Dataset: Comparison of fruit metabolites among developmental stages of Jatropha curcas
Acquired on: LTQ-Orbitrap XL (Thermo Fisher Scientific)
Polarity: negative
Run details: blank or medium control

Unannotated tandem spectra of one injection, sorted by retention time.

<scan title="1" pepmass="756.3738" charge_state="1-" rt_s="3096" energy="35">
<peak_mz>304.104 347.825 701.524 702.688 717.371</peak_mz>
<y>309 999 212 79 58</y>
</scan>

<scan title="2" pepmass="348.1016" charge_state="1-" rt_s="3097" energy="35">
<peak_mz>207.152 304.105</peak_mz>
<y>999 835</y>
</scan>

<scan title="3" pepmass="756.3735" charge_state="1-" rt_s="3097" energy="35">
<peak_mz>304.049 347.330 347.944 701.496 702.540 717.417 719.269</peak_mz>
<y>459 271 999 478 135 67 51</y>
</scan>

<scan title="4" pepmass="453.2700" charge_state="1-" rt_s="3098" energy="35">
<peak_mz>407.259 435.079</peak_mz>
<y>999 53</y>
</scan>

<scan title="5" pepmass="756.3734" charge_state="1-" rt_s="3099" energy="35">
<peak_mz>304.109 347.376 347.981 701.507 702.592 717.441 737.870</peak_mz>
<y>507 223 999 404 230 118 41</y>
</scan>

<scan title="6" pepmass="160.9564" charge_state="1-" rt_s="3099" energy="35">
<peak_mz>125.069</peak_mz>
<y>999</y>
</scan>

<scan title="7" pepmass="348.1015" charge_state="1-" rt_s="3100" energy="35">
<peak_mz>207.042 304.057</peak_mz>
<y>999 788</y>
</scan>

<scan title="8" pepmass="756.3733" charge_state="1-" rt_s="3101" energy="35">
<peak_mz>304.208 311.339 347.892 700.878 701.569 702.520 717.435</peak_mz>
<y>367 45 999 69 316 228 109</y>
</scan>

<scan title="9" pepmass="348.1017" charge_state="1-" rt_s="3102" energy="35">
<peak_mz>207.072 304.045</peak_mz>
<y>999 819</y>
</scan>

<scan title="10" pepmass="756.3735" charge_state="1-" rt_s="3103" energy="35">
<peak_mz>304.166 347.883 701.613 702.504</peak_mz>
<y>418 999 308 196</y>
</scan>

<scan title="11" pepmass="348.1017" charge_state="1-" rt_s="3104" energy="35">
<peak_mz>207.082 304.074</peak_mz>
<y>999 906</y>
</scan>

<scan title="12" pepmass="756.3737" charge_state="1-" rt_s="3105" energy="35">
<peak_mz>304.142 347.853 701.544 702.567 717.422</peak_mz>
<y>422 999 277 196 50</y>
</scan>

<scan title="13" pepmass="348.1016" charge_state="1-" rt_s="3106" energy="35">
<peak_mz>207.084 304.048</peak_mz>
<y>999 876</y>
</scan>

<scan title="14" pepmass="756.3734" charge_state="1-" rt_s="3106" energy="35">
<peak_mz>304.080 347.821 701.451 702.563 717.239</peak_mz>
<y>324 999 274 122 70</y>
</scan>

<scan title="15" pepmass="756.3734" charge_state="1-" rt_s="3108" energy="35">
<peak_mz>304.181 347.825 701.555 702.609 717.059</peak_mz>
<y>336 999 311 154 47</y>
</scan>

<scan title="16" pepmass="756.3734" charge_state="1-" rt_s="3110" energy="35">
<peak_mz>304.117 347.183 347.932 701.507 702.560 717.302 719.617</peak_mz>
<y>334 122 999 337 244 57 41</y>
</scan>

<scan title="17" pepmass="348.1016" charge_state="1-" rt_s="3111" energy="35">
<peak_mz>207.007 304.053</peak_mz>
<y>999 833</y>
</scan>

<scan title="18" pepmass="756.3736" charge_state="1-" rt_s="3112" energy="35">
<peak_mz>304.189 347.140 347.955 701.433 702.565 717.422</peak_mz>
<y>496 209 999 301 208 70</y>
</scan>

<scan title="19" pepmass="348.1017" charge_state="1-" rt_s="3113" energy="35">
<peak_mz>207.070 304.026</peak_mz>
<y>999 831</y>
</scan>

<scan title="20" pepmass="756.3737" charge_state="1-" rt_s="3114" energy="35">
<peak_mz>304.188 347.426 348.030 701.484 702.652 717.501</peak_mz>
<y>503 523 999 521 310 111</y>
</scan>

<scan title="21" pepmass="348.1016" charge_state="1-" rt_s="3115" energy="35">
<peak_mz>207.078 304.034</peak_mz>
<y>999 799</y>
</scan>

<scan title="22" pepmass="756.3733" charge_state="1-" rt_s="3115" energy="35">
<peak_mz>304.055 347.902 701.457 702.602 717.518</peak_mz>
<y>377 999 364 140 76</y>
</scan>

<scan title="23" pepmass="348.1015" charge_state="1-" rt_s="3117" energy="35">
<peak_mz>207.034 304.055</peak_mz>
<y>999 855</y>
</scan>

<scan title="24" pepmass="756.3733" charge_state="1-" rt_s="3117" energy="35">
<peak_mz>304.096 347.335 347.936 701.564 702.515 717.225</peak_mz>
<y>450 186 999 350 136 93</y>
</scan>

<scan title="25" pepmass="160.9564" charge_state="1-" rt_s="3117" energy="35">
<peak_mz>124.950</peak_mz>
<y>999</y>
</scan>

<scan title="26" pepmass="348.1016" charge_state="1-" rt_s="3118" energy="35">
<peak_mz>207.073 304.070</peak_mz>
<y>999 865</y>
</scan>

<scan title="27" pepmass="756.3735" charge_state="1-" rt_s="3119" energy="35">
<peak_mz>304.073 347.884 701.604 702.607 717.233</peak_mz>
<y>341 999 384 139 58</y>
</scan>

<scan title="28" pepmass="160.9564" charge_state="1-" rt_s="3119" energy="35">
<peak_mz>125.060</peak_mz>
<y>999</y>
</scan>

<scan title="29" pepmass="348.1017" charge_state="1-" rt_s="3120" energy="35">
<peak_mz>207.063 304.184</peak_mz>
<y>999 813</y>
</scan>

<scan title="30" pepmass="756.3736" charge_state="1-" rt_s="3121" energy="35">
<peak_mz>304.142 347.323 347.993 701.550 702.571</peak_mz>
<y>323 198 999 358 166</y>
</scan>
